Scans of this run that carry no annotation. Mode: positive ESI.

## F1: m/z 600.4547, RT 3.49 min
strong (>30%): 600.457
medium (5-30%): 177.090 415.250 582.277
weak (<5%): 133.065 133.083 425.331 453.348 541.341 583.453

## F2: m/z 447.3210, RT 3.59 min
strong (>30%): 447.317
medium (5-30%): 59.063 149.026 387.323 406.309 412.378 429.090 431.091
weak (<5%): 429.359 429.376

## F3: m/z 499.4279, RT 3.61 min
strong (>30%): 59.062 482.424
medium (5-30%): 295.193 345.930 398.294 413.256 413.279 464.364 464.388 481.411

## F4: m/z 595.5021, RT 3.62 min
strong (>30%): 210.184 317.113 437.368 595.503
medium (5-30%): 227.208 298.305 352.323 419.362 435.357 436.364

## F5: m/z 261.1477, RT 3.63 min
strong (>30%): 98.976 99.978 140.002 141.008 159.998 244.134
medium (5-30%): 160.036 200.020 201.019 220.024

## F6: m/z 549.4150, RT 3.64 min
strong (>30%): 540.908 549.414
medium (5-30%): 133.085 414.760 489.250
weak (<5%): 89.061 177.118 317.100 532.276 547.336

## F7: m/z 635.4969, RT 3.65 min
strong (>30%): 250.175 618.425
medium (5-30%): 223.058 338.347 523.191 579.260 635.488

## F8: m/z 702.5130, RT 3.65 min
strong (>30%): 702.514
medium (5-30%): 177.090
weak (<5%): 391.292 424.348 424.369 561.464 642.209 642.305 661.271 685.539

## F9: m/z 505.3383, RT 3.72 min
strong (>30%): 496.876 505.341
medium (5-30%): 59.063 89.058 133.084 177.111 341.346 362.222 370.739 488.368

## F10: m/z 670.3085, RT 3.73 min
strong (>30%): 653.282
medium (5-30%): 541.156 597.218 670.309

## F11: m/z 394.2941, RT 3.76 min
strong (>30%): 59.062 394.300
medium (5-30%): 113.133 149.022 150.024 151.028 152.029 169.046 377.335
weak (<5%): 352.292

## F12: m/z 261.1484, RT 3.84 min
strong (>30%): 98.976
medium (5-30%): 99.979 140.010 141.006 159.028 160.001 160.051 200.059 201.067 219.107

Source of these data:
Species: Homo sapiens
Sample: medium: delipidated serum DMEM; genotype: GCKR P446L overexpression; time: 24 h; material: cultured hepatoma cells; strain: HuH-7 Lok; method: positive mode QTOF lipidomics; treatment: oleic acid 200 uM
Project: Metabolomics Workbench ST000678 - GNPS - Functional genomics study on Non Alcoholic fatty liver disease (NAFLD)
